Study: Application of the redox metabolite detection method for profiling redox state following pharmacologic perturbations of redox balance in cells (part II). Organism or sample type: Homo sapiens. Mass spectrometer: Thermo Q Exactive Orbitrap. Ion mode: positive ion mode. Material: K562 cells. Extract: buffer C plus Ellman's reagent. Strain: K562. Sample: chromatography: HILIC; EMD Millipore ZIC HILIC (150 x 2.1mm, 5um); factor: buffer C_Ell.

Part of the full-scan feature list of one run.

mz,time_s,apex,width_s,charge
203.066,513,2.8e5,9,-
344.041,513,2.8e5,9,-
289.041,513,2.3e5,11,-
721.054,513,2.2e5,11,-
80.948,513,1.7e5,9,-
120.056,513,1.5e5,19,-
128.071,513,1.5e5,17,-
219.026,515,1.1e6,9,-
230.095,515,8.0e5,17,-
221.063,515,4.8e5,9,-
193.095,515,4.5e5,11,-
317.181,515,4.0e5,11,-
386.146,515,3.8e5,9,-
248.016,515,3.2e5,13,-
275.134,515,2.8e5,15,-
328.113,515,2.2e5,9,-
313.175,515,1.5e5,47,-
950.929,517,8.0e5,15,-
157.074,517,6.2e5,9,-
196.064,517,4.8e5,9,-
84.044,517,3.8e5,13,-
158.081,517,3.8e5,9,-
304.045,517,3.1e5,13,-
430.229,517,2.9e5,15,-
407.075,517,2.5e5,9,-
138.066,520,9.2e5,13,-
258.091,520,9.0e5,9,-
336.087,520,8.9e5,13,-
251.124,520,8.1e5,9,-
296.065,522,1.1e6,13,-
125.000,524,8.5e5,19,-
132.090,524,8.5e5,9,-
572.232,524,6.4e5,9,-
258.221,524,5.5e5,15,-
87.079,526,9.3e5,17,-
131.870,526,8.1e5,13,-
115.069,526,7.4e5,17,-
132.285,526,5.4e5,17,-
264.143,528,1.0e6,11,-
87.055,528,7.9e5,13,-
612.169,528,7.2e5,17,-
136.048,528,5.9e5,13,-
411.161,528,4.1e5,9,-
154.059,530,6.6e5,17,-
367.066,532,3.4e5,9,-
309.129,535,9.3e5,15,-
94.062,535,4.6e5,9,-
83.060,537,6.5e5,11,-
178.059,537,6.2e5,11,-
319.039,537,4.3e5,13,-
371.041,537,3.2e5,13,-
164.084,537,1.7e5,9,-
176.092,539,1.1e6,11,-
234.077,539,6.6e5,9,-
118.079,539,5.8e5,13,-
104.071,539,5.4e5,13,-
244.165,539,4.2e5,13,-
162.076,539,4.0e5,15,-
248.035,539,3.9e5,11,-
625.737,539,3.6e5,34,-
214.032,539,3.6e5,9,-
143.995,539,3.6e5,11,-
336.087,539,2.5e5,15,-
144.066,539,2.2e5,11,-
367.164,539,1.9e5,9,-
213.098,541,7.9e5,26,-
502.136,541,6.2e5,13,-
152.047,541,5.5e5,43,-
377.202,541,4.4e5,11,-
237.108,541,3.9e5,9,-
427.160,541,3.7e5,9,-
171.055,541,3.5e5,9,-
190.107,541,3.4e5,13,-
277.199,541,3.1e5,41,-
127.039,541,3.0e5,13,-
386.146,541,2.5e5,9,-
72.081,543,1.1e6,15,-
950.818,543,8.4e5,11,-
145.049,543,5.3e5,19,-
214.091,543,5.3e5,19,-
338.341,543,3.7e5,19,-
194.084,543,3.3e5,15,-
339.264,543,2.8e5,11,-
70.065,543,1.7e5,9,-
208.045,543,1.7e5,11,-
235.634,545,7.0e5,13,-
151.048,545,6.4e5,13,-
524.057,545,5.1e5,11,-
199.180,545,4.5e5,17,-
163.060,545,4.2e5,11,-
272.171,545,3.9e5,13,-
88.076,545,3.4e5,45,-
279.158,545,2.8e5,17,-
230.114,545,2.7e5,9,-
228.232,545,1.8e5,15,-
374.130,545,1.6e5,9,-
399.186,545,1.3e5,9,-
152.032,548,4.6e5,11,-
147.066,548,4.6e5,9,-
358.163,548,4.6e5,11,-
428.036,548,4.5e5,11,-
92.016,548,4.4e5,13,-
811.111,548,4.2e5,9,-
112.023,548,3.3e5,9,-
113.107,548,3.0e5,28,-
136.021,548,1.7e5,11,-
147.123,550,1.1e6,11,-
789.128,550,4.6e5,9,-
177.123,550,4.6e5,13,-
135.101,550,4.0e5,41,-
79.021,550,1.6e5,17,-
293.145,552,7.4e5,11,-
73.789,552,7.0e5,17,-
190.118,552,6.9e5,15,-
708.128,552,5.5e5,17,-
914.143,552,4.9e5,9,-
397.105,552,3.9e5,9,-
112.039,552,3.7e5,17,-
833.142,552,2.3e5,9,-
85.052,552,2.0e5,13,-
171.076,554,1.0e6,19,-
130.057,554,7.7e5,17,-
130.010,554,6.3e5,19,-
147.064,554,5.2e5,13,-
458.100,554,4.1e5,24,-
485.070,554,3.4e5,9,-
583.115,554,3.4e5,11,-
187.126,554,2.6e5,24,-
75.100,554,2.4e5,45,-
329.193,554,1.9e5,9,-
126.017,556,7.3e5,6,-
147.124,556,7.2e5,9,-
130.090,556,6.2e5,11,-
85.028,556,5.7e5,41,-
383.089,556,3.6e5,9,-
127.019,556,3.3e5,17,-
635.114,556,2.6e5,11,-
125.984,556,1.9e5,9,-
130.075,556,1.7e5,9,-
376.051,558,1.0e6,13,-
108.011,558,9.7e5,13,-
758.132,558,9.5e5,11,-
633.118,558,9.5e5,11,-
127.021,558,8.4e5,13,-
143.048,558,5.2e5,15,-
249.184,558,4.1e5,43,-
144.982,558,3.8e5,24,-
503.062,558,3.5e5,13,-
313.143,558,3.1e5,21,-
130.022,558,2.7e5,17,-
344.065,558,2.3e5,13,-
258.075,560,9.0e5,11,-
751.093,560,6.2e5,13,-
265.114,560,4.5e5,11,-
323.144,560,3.7e5,17,-
876.107,560,3.2e5,9,-
536.165,560,2.7e5,15,-
251.000,560,2.6e5,19,-
70.029,560,2.4e5,11,-
100.112,560,1.8e5,15,-
301.114,560,1.8e5,11,-
134.058,563,9.3e5,13,-
199.180,563,3.8e5,21,-
204.134,563,2.4e5,11,-
176.103,563,1.7e5,15,-
568.053,563,1.5e5,15,-
190.071,565,8.5e5,11,-
266.087,565,7.6e5,11,-
72.044,565,7.1e5,13,-
113.023,565,6.4e5,19,-
361.171,565,3.0e5,11,-
233.076,565,3.0e5,9,-
483.109,565,2.9e5,11,-
279.101,565,2.6e5,19,-
115.039,565,2.3e5,9,-
231.097,565,2.2e5,15,-
377.029,565,2.1e5,11,-
91.052,565,1.9e5,9,-
502.067,565,1.8e5,17,-
179.107,565,1.5e5,11,-
239.149,565,1.5e5,13,-
204.044,567,8.7e5,17,-
159.029,567,8.0e5,17,-
273.018,567,7.1e5,17,-
375.040,567,6.4e5,15,-
111.008,567,5.3e5,17,-
284.028,567,3.7e5,13,-
395.024,567,2.8e5,11,-
118.079,567,2.6e5,19,-
368.082,567,2.4e5,19,-
132.102,567,2.3e5,19,-
398.020,567,2.2e5,9,-
100.076,567,2.2e5,13,-
222.097,567,2.1e5,9,-
172.060,567,2.1e5,11,-
194.118,567,1.9e5,9,-
367.005,567,1.5e5,11,-
228.195,567,1.5e5,17,-
270.054,567,1.5e5,11,-
199.169,567,1.4e5,11,-
375.053,569,9.3e5,9,-
567.050,569,7.6e5,17,-
263.073,569,6.5e5,9,-
239.139,569,5.6e5,47,-
383.039,569,5.2e5,9,-
391.017,569,5.0e5,21,-
551.073,569,5.0e5,15,1
361.057,569,3.9e5,17,-
516.033,569,3.8e5,17,-
101.060,569,3.7e5,13,-
868.367,569,3.7e5,15,2
372.044,569,3.4e5,9,-
244.165,569,3.3e5,24,-
232.042,569,3.2e5,9,-
267.097,569,3.0e5,9,-
465.015,569,3.0e5,13,-
274.103,569,2.9e5,11,-
210.087,569,2.8e5,13,-
88.047,569,2.5e5,11,-
214.995,569,2.4e5,9,-
97.028,569,2.3e5,17,-
373.037,569,2.3e5,9,-
74.060,569,2.1e5,17,-
210.061,569,2.0e5,28,-
340.000,569,1.9e5,11,-
163.133,569,1.7e5,13,-
258.054,569,1.7e5,9,-
228.111,569,1.7e5,9,-
79.021,569,1.6e5,15,-
256.012,569,1.6e5,9,-
360.060,569,1.5e5,9,-
255.016,569,1.4e5,9,-
138.103,569,1.1e5,9,-
761.585,569,1.1e5,9,-
333.176,571,7.6e5,11,-
190.107,571,4.5e5,24,-
162.076,571,4.4e5,15,-
365.105,571,4.4e5,9,-
281.061,571,3.3e5,19,-
338.341,571,3.3e5,17,-
371.042,571,3.1e5,11,-
391.193,571,2.6e5,11,-
172.116,571,2.5e5,24,-
425.043,571,2.3e5,11,-
328.011,571,2.2e5,19,-
120.044,571,1.6e5,9,-
252.107,573,7.3e5,9,-
139.123,573,3.5e5,41,-
195.123,573,2.7e5,9,-
339.264,573,2.3e5,9,-
154.044,573,1.6e5,11,-
272.171,573,1.4e5,9,-
538.134,575,7.1e5,9,-
242.076,577,1.0e6,13,-
516.152,577,9.5e5,21,-
420.331,577,5.6e5,397,-
170.096,577,5.0e5,51,-
166.062,580,6.4e5,19,-
378.123,582,6.2e5,9,-
91.784,582,4.7e5,11,-
572.186,584,8.2e5,13,-
80.973,584,3.4e5,15,-
71.073,586,5.6e5,17,-
353.123,586,4.4e5,13,-
184.057,588,7.8e5,9,-
154.074,588,4.6e5,13,-
164.074,588,3.3e5,9,-
184.416,588,3.0e5,11,-
871.199,590,6.9e5,6,-
76.458,590,2.3e5,11,-
149.023,593,6.5e5,594,-
401.139,593,3.7e5,11,-
76.459,593,2.9e5,11,-
132.102,593,2.5e5,13,-
116.034,595,9.7e5,11,-
505.108,595,6.7e5,13,-
184.100,595,6.1e5,6,-
376.026,595,5.2e5,13,-
74.024,595,3.8e5,13,-
139.055,595,2.0e5,11,-
228.196,595,1.5e5,11,-
274.068,597,3.9e5,13,-
272.999,597,2.8e5,13,-
378.069,597,2.8e5,15,-
141.018,597,2.8e5,17,-
837.146,597,2.1e5,9,-
195.003,597,2.0e5,11,-
126.266,597,1.6e5,9,-
158.165,597,1.1e5,9,-
611.101,599,2.7e5,13,-
932.096,599,2.6e5,9,-
177.127,599,2.4e5,250,-
158.154,599,2.3e5,414,-
79.021,599,1.3e5,35,-
158.096,599,1.2e5,11,-
609.116,599,9.3e4,11,-
258.110,601,6.0e5,91,-
170.092,601,4.1e5,50,-
450.018,601,1.8e5,9,-
325.143,601,1.1e5,9,-
114.066,603,9.9e5,6,-
448.047,603,6.2e5,15,1
310.112,603,3.8e5,15,-
927.139,603,2.9e5,9,-
339.069,603,2.9e5,11,-
245.061,603,2.4e5,11,-
417.090,603,1.6e5,11,-
321.053,603,1.5e5,11,-
315.142,603,1.3e5,11,-
610.183,603,1.3e5,76,-
396.164,603,1.1e5,9,-
537.165,603,9.2e4,9,-
639.071,605,4.1e5,13,-
184.087,605,3.2e5,13,-
275.052,605,3.0e5,15,-
428.179,605,2.6e5,15,-
431.073,605,2.3e5,11,-
475.095,605,1.9e5,15,-
184.103,605,1.8e5,13,-
544.122,605,1.7e5,13,-
700.149,605,1.7e5,9,-
136.048,605,1.7e5,15,-
264.039,605,1.5e5,11,-
100.112,605,1.1e5,246,-
367.114,605,1.1e5,9,-
664.115,605,1.0e5,9,-
216.014,608,1.1e6,15,-
445.060,608,1.1e6,15,1
213.040,608,9.7e5,13,-
845.148,608,5.6e5,9,-
194.032,608,5.5e5,11,-
606.145,608,5.4e5,11,-
656.096,608,4.8e5,11,-
90.055,608,4.0e5,15,-
290.020,608,3.8e5,13,-
195.017,608,3.7e5,11,-
343.112,608,3.3e5,9,-
325.101,608,3.2e5,9,-
112.050,608,2.9e5,17,-
867.130,608,2.9e5,9,-
133.080,608,2.7e5,13,-
300.084,608,2.6e5,13,-
325.043,608,2.3e5,15,-
123.040,608,2.3e5,45,-
263.054,608,2.2e5,24,-
122.995,608,2.1e5,9,-
146.980,608,2.0e5,163,-
367.077,608,1.8e5,11,-
292.102,608,1.7e5,19,-
123.979,608,1.6e5,11,-
315.058,608,1.5e5,11,-
275.038,608,1.3e5,11,-
850.106,608,1.2e5,9,-
234.025,610,7.1e5,19,-
423.130,610,6.6e5,13,-
616.044,610,6.3e5,13,-
168.065,610,4.5e5,15,-
205.082,610,4.2e5,13,-
625.114,610,2.9e5,15,-
104.103,610,2.8e5,9,-
377.098,610,2.1e5,11,-
456.148,610,1.8e5,9,-
239.148,610,1.8e5,56,-
572.067,610,1.7e5,13,-
90.091,610,1.6e5,22,-
256.094,610,1.4e5,19,-
291.016,610,1.3e5,13,-
82.014,610,1.3e5,24,-
122.096,610,1.1e5,178,-
324.058,612,9.0e5,15,-
405.009,612,8.9e5,15,1
422.036,612,6.4e5,15,-
166.071,612,4.7e5,17,-
415.122,612,4.3e5,9,-
257.042,612,2.9e5,15,-
757.087,612,2.0e5,15,-
126.055,612,1.8e5,19,-
171.138,612,1.8e5,497,-
826.189,612,9.3e4,11,-
198.128,612,9.0e4,30,-
101.060,612,5.9e4,9,-
615.153,614,8.7e5,15,1
144.065,614,6.3e5,15,-
841.104,614,5.5e5,11,1
239.031,614,4.8e5,13,-
144.982,614,4.0e5,172,-
171.005,614,3.9e5,11,-
404.022,614,2.7e5,11,-
760.583,614,2.6e5,32,-
791.154,614,2.2e5,15,-
274.092,614,2.2e5,15,-
175.082,614,1.4e5,11,-
184.052,614,1.3e5,9,-
123.044,614,1.2e5,13,-
184.091,614,1.2e5,9,-
158.081,614,1.0e5,24,-
251.185,614,9.0e4,185,-
260.052,616,4.0e5,11,-
360.149,616,3.7e5,28,-
262.038,616,2.3e5,13,-
